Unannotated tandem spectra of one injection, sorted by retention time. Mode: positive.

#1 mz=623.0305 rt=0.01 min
strong (>30%): 413.977 540.005 623.028
medium (5-30%): 125.991 331.950 415.973 475.994 477.993 540.072 602.015

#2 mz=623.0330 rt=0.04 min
strong (>30%): 477.988 540.006 623.032
medium (5-30%): 188.033 229.908 332.948 393.972 395.967 415.970 455.988

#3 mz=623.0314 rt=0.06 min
strong (>30%): 477.986 540.000 558.019 623.030
medium (5-30%): 292.930 351.959 393.966 455.988 475.996 478.024

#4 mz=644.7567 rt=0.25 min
strong (>30%): 300.861 365.107 398.839
medium (5-30%): 180.900 282.850 302.860 366.105 381.080 452.766 501.035

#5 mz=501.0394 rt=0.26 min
strong (>30%): 203.053 365.106
medium (5-30%): 156.043 158.921 164.931 185.044 196.880 304.833 366.110 381.081

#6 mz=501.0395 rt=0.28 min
strong (>30%): 158.923 203.053 365.106
medium (5-30%): 160.919 161.091 185.042 266.882 304.838 366.115 381.081

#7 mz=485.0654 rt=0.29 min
strong (>30%): 203.053 365.107
medium (5-30%): 102.090 140.069 142.948 185.042 192.023 204.058 366.111 367.106

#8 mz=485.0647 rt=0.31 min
strong (>30%): 203.052 365.105
medium (5-30%): 124.936 142.947 185.043 204.055 366.110 367.113
weak (<5%): 192.024 196.878

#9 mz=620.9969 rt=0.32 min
strong (>30%): 180.903 278.881 365.103 381.076
medium (5-30%): 203.055 260.869 366.111 382.088 540.007 558.011

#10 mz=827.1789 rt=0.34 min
strong (>30%): 365.104 366.106 485.066
medium (5-30%): 203.049 349.948 381.083 382.088 383.082 486.067 578.739

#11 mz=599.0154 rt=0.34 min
strong (>30%): 158.923 365.108
medium (5-30%): 142.950 164.931 185.039 332.809 364.016 366.112 367.105 381.079

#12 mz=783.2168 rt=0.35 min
strong (>30%): 163.060 261.037 279.048
medium (5-30%): 98.984 127.038 145.050 225.015 262.042 280.051 325.112

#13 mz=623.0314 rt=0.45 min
strong (>30%): 477.994 540.008 558.015 623.032
medium (5-30%): 311.947 354.934 391.972 393.966 394.006 475.994

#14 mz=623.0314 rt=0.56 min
strong (>30%): 393.975 477.984 540.006 541.009 558.014 623.033
medium (5-30%): 351.956 413.977 475.991 538.004

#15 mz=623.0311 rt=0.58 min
strong (>30%): 455.985 477.987 540.008 558.022 623.033
medium (5-30%): 291.944 331.956 393.970 457.981 475.997

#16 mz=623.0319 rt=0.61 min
strong (>30%): 393.971 455.983 477.984 540.006 541.002 623.031
medium (5-30%): 331.955 413.977 540.073 598.652

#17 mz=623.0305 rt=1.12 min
strong (>30%): 540.006 558.020 623.034
medium (5-30%): 227.922 269.930 331.955 351.970 415.975 455.998 477.984

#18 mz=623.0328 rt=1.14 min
strong (>30%): 455.993 477.990 540.005 558.018 623.029
medium (5-30%): 252.955 444.305 475.998 541.003 603.809

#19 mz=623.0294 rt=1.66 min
strong (>30%): 331.957 475.996 477.988 540.002 558.018 613.618 623.036
medium (5-30%): 244.917 260.202 413.984

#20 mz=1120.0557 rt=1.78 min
strong (>30%): 199.058 943.997
medium (5-30%): 200.059 200.114 223.132 832.311 848.822 894.822 923.725 944.987

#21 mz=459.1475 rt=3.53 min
strong (>30%): 241.068
medium (5-30%): 159.061 181.048 182.048 239.087 242.072 243.101
weak (<5%): 129.100 240.093 284.925

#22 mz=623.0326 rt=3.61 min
strong (>30%): 185.945 457.970 477.983 540.002
medium (5-30%): 189.089 197.164 268.131 395.084 456.005 619.057

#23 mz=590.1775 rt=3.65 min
strong (>30%): 372.100
medium (5-30%): 182.024 213.062 214.066 241.068 294.120 295.129 373.101 374.096 588.413

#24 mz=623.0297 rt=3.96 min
strong (>30%): 477.987 540.006 541.006 623.036
medium (5-30%): 84.042 163.057 393.975 405.676 413.975 558.010

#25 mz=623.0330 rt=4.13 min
strong (>30%): 393.971 415.980 476.001 540.007 623.032
medium (5-30%): 395.966 416.024 435.144 478.999 558.010

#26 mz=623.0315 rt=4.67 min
strong (>30%): 415.969 477.979 540.011 558.006 623.035
medium (5-30%): 192.114 331.957 351.960 355.027 393.966

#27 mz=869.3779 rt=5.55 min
strong (>30%): 335.072
medium (5-30%): 173.021 174.021 230.216 261.036 285.240 325.205 336.072 355.237 674.651

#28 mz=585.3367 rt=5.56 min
strong (>30%): 216.121 217.122 371.221
medium (5-30%): 81.073 102.090 107.970 115.037 123.118 202.109 308.310

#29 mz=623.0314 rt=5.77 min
strong (>30%): 101.991 132.993 147.876 394.990 455.975 475.982 539.997 558.023 620.452 623.038

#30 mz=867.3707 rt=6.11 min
strong (>30%): 453.167 454.168
medium (5-30%): 268.193 327.061 437.192 455.170 456.172 476.990 688.935
weak (<5%): 403.174

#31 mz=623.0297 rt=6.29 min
strong (>30%): 269.935 373.967 395.966 435.982 475.996 540.010 558.019 623.036
medium (5-30%): 415.985 461.036

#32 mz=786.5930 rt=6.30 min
strong (>30%): 184.072
medium (5-30%): 46.075 48.927 135.007 166.936 170.974 205.054 238.901 263.155 783.584

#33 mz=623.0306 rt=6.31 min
strong (>30%): 223.135 270.988 311.013 331.961 377.833 413.979 456.039 540.007 558.018 623.037

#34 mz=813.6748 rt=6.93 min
strong (>30%): 184.072
medium (5-30%): 103.039 185.081 189.106 300.272 369.090 530.953 641.387 678.739 811.606

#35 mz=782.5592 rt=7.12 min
strong (>30%): 184.073
medium (5-30%): 115.041 135.002 148.983 277.250 368.204 575.502 578.515 724.496 780.557

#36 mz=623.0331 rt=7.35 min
strong (>30%): 125.991 268.932 300.220 413.980 455.985 462.757 477.981 539.999 558.001 623.031

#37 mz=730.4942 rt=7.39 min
strong (>30%): 184.072
medium (5-30%): 80.946 87.041 138.999 155.009 275.158 309.294 591.534 690.005 727.441

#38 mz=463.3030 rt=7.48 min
strong (>30%): 463.302
medium (5-30%): 291.013 337.160 337.197 338.176 341.213 369.827 377.192 387.277 428.197

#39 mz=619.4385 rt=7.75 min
strong (>30%): 91.070 183.059 204.985 287.939 311.073 359.208 475.996 540.006 558.014 619.435

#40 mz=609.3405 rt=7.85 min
strong (>30%): 609.339
medium (5-30%): 126.138 319.153 325.273 340.956 344.042 465.293 564.869 569.300 607.306

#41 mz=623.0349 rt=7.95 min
strong (>30%): 157.067 163.101 264.271 336.949 477.992 540.001 558.034 620.435 623.029
medium (5-30%): 185.984

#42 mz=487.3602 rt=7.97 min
strong (>30%): 487.359
medium (5-30%): 164.931 184.069 202.011 238.938 264.258 271.153 427.161 447.332 485.335

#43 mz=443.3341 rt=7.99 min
strong (>30%): 443.332
medium (5-30%): 99.079 106.082 121.062 122.096 139.109 157.828 164.921 184.074 230.952

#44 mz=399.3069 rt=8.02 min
strong (>30%): 399.308
medium (5-30%): 102.882 109.109 135.002 171.130 184.071 225.129 246.984 326.044 381.264

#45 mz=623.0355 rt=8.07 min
strong (>30%): 205.960 220.952 264.273 274.931 393.971 395.958 416.955 437.195 477.980 540.001

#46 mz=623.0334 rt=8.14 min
strong (>30%): 243.309 261.168 264.270 317.118 331.953 335.013 477.992 540.012 558.023 623.029

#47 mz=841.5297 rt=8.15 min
strong (>30%): 184.072 782.553
medium (5-30%): 127.035 203.171 204.091 577.518 579.528 599.508 783.574 784.574

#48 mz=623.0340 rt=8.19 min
strong (>30%): 180.903 264.279 309.274 311.943 373.960 413.981 433.985 540.004 602.018 623.036

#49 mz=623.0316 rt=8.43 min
strong (>30%): 217.125 264.270 272.976 290.085 349.958 354.956 393.979 455.987 477.988 558.007

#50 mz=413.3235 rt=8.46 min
strong (>30%): 413.322
medium (5-30%): 86.096 99.081 113.841 119.084 184.080 212.035 263.267 264.271 321.209

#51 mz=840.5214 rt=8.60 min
strong (>30%): 124.997 184.073 579.533
medium (5-30%): 157.124 185.079 330.893 577.514 597.490 782.567 783.561

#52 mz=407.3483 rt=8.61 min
strong (>30%): 184.072 265.268
medium (5-30%): 80.942 124.997 154.158 172.989 201.023 232.168 264.268 278.293

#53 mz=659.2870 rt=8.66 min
strong (>30%): 659.288
medium (5-30%): 126.055 190.906 199.153 204.084 264.282 495.265 527.186 582.252 657.588

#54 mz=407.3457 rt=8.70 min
strong (>30%): 184.073 264.268 265.273
medium (5-30%): 96.078 122.090 166.069 184.039 185.071 203.023 291.983

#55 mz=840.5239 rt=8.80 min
strong (>30%): 184.075 782.567
medium (5-30%): 138.056 146.980 178.128 186.074 579.531 656.597 723.494 837.633

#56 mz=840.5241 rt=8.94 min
strong (>30%): 184.073 782.567
medium (5-30%): 146.980 403.178 577.519 654.607 656.583 780.581 781.607 782.618

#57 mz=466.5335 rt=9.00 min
strong (>30%): 466.534
medium (5-30%): 111.080 184.074 240.264 243.284 268.313 281.169 314.275 375.452 421.302

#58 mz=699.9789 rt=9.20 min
strong (>30%): 184.075
medium (5-30%): 76.904 168.199 227.129 301.141 338.333 339.293 387.230 603.521 605.558

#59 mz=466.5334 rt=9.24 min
strong (>30%): 466.535
medium (5-30%): 137.093 176.059 184.074 194.080 255.234 258.276 270.316 368.361 463.249

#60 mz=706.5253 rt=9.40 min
strong (>30%): 184.074 185.078
medium (5-30%): 87.046 117.090 133.085 175.131 233.167 606.550 703.570 706.534

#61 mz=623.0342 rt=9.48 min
strong (>30%): 264.266 282.282 540.007 623.033
medium (5-30%): 150.081 223.090 277.253 301.993 346.225 476.004

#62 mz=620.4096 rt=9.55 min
strong (>30%): 89.055 144.073 188.106 264.267 265.280 351.952 353.796 536.579 604.604 620.410

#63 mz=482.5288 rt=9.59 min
strong (>30%): 480.551 482.528
medium (5-30%): 107.084 109.096 144.079 214.255 226.258 254.286 271.297 464.519

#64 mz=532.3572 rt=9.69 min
strong (>30%): 144.075 167.139 180.110 183.215 221.138 265.167 291.142 309.252 363.186 532.359

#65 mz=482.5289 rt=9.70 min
strong (>30%): 480.548 482.528
medium (5-30%): 98.070 107.935 149.131 211.089 251.232 254.282 313.145 464.518

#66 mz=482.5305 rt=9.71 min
strong (>30%): 480.548 482.535
medium (5-30%): 123.115 176.041 180.075 221.887 227.246 283.326 310.316 464.524

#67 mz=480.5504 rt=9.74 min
strong (>30%): 480.550
medium (5-30%): 230.256 254.281 256.273 278.054 280.293 282.317 325.133 464.524 475.034

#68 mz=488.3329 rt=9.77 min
strong (>30%): 361.192 362.198 417.255 418.260 473.316
medium (5-30%): 144.072 305.130 431.209 474.328 486.352

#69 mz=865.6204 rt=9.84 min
strong (>30%): 865.621
medium (5-30%): 176.094 283.018 480.338 490.148 490.270 522.122 604.538 605.561 809.570

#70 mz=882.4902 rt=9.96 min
strong (>30%): 305.978 306.980 880.471 882.481
medium (5-30%): 117.099 184.070 307.993 603.526 763.517 879.270

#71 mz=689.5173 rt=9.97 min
strong (>30%): 689.516
medium (5-30%): 117.093 175.142 184.074 194.998 264.268 343.205 395.234 518.327 686.437

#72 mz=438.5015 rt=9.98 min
strong (>30%): 438.502
medium (5-30%): 85.100 190.014 198.996 242.283 255.243 257.235 302.266 352.134 364.119

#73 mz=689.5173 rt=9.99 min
strong (>30%): 689.513
medium (5-30%): 87.046 131.084 177.108 177.166 293.136 505.344 540.481 549.493 686.436

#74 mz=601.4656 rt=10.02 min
strong (>30%): 601.463
medium (5-30%): 95.089 113.064 113.100 153.089 159.132 207.134 451.779 487.338 582.092

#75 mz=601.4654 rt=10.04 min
strong (>30%): 601.469
medium (5-30%): 87.042 110.102 113.079 209.072 228.166 247.125 255.151 299.318 599.336

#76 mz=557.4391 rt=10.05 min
strong (>30%): 557.439
medium (5-30%): 195.879 228.169 294.151 450.124 457.290 458.376 482.026 509.545 554.341

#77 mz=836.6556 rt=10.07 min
strong (>30%): 184.073 836.660
medium (5-30%): 104.109 109.105 117.090 164.013 656.588 722.476 780.551 782.548

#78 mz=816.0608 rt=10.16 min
strong (>30%): 184.073 616.600 634.617 796.663 797.668
medium (5-30%): 185.073 186.120 233.170 635.616 816.058

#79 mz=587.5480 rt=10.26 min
strong (>30%): 587.547
medium (5-30%): 311.294 466.086
weak (<5%): 197.111 233.187 245.117 297.180 364.180 475.400 585.372

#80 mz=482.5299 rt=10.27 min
strong (>30%): 480.512 480.551 482.531
medium (5-30%): 195.176 214.022 219.899 226.159 254.285 270.316 464.514

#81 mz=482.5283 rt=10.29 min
strong (>30%): 254.279 480.549 482.531
medium (5-30%): 254.310 255.286 268.300 303.820 441.299 465.526 469.319

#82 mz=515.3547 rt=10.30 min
strong (>30%): 515.357
medium (5-30%): 133.083 135.115 168.073 180.890 222.103 277.057 280.869 389.195 512.567

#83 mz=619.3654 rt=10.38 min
strong (>30%): 151.965 209.843 264.267 477.989 540.012 558.017 559.030 581.381 619.371
medium (5-30%): 477.167

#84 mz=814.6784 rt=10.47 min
strong (>30%): 184.074
medium (5-30%): 207.999 252.263 264.267 265.269 616.608 617.604 634.612 796.655 812.623

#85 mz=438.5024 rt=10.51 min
strong (>30%): 438.504
medium (5-30%): 95.089 133.085 242.289 244.912 270.317 306.223 313.188 333.158 383.099

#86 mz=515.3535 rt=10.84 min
strong (>30%): 515.352
medium (5-30%): 228.239 233.184 318.795 320.804 332.302 375.253 469.305 489.901 513.529

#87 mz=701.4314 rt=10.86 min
strong (>30%): 701.431
medium (5-30%): 47.924 113.094 177.113 184.075 186.127 402.165 452.793 544.979 699.462

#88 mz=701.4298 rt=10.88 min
strong (>30%): 701.432
medium (5-30%): 87.041 107.080 139.150 184.072 226.100 333.199 529.352 698.455 698.952

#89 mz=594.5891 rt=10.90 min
strong (>30%): 264.269 265.274 282.280
medium (5-30%): 237.233 252.274 264.320 310.310 311.315 316.273 592.556

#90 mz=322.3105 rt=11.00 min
strong (>30%): 322.310
medium (5-30%): 97.052 109.078 110.059 118.004 145.102 190.037 213.116 220.867 240.119

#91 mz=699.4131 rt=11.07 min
strong (>30%): 699.415
medium (5-30%): 87.044 184.071 203.123 303.169 313.173 417.212 427.388 559.520 670.950

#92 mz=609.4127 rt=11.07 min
strong (>30%): 87.044 215.155 233.177 254.898 323.326 325.313 351.225 371.358 606.402 607.401

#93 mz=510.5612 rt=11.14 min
strong (>30%): 256.263 508.545 508.583 510.563
medium (5-30%): 112.122 254.247 284.292 340.354 395.274 396.964

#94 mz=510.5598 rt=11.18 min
strong (>30%): 254.282 508.579 510.561
medium (5-30%): 206.057 256.269 282.279 282.314 283.263 284.291 353.258

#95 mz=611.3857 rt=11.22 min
strong (>30%): 609.344
medium (5-30%): 166.092 270.970 299.302 319.211 376.980 565.569 568.987 609.487 611.382

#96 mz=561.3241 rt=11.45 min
strong (>30%): 515.328 559.384 559.515 561.327
medium (5-30%): 135.000 181.173 188.953 282.282 385.007 457.284

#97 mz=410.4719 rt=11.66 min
strong (>30%): 410.469
medium (5-30%): 140.975 159.187 229.192 284.298 300.093 309.137 408.239 408.356 408.420

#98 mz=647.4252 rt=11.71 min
strong (>30%): 608.423
medium (5-30%): 110.073 155.120 158.126 264.272 283.180 415.659 609.426 610.426 644.660

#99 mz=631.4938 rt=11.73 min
strong (>30%): 474.311 475.317 530.379 586.435 587.437
medium (5-30%): 148.072 207.103 234.954 419.253 476.322

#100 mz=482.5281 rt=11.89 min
strong (>30%): 254.283 480.549 482.530
medium (5-30%): 102.087 230.255 256.268 258.279 282.320 426.458 480.146

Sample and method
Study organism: Homo sapiens
Mass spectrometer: maXis
Preparation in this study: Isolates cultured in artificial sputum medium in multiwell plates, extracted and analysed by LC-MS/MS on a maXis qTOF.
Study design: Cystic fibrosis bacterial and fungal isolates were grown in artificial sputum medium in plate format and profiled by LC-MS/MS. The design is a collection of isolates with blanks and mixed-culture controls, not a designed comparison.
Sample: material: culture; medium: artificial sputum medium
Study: CF Strains ASM Media
Tags: Cystic Fibrosis, isolates, pathogen
Accession: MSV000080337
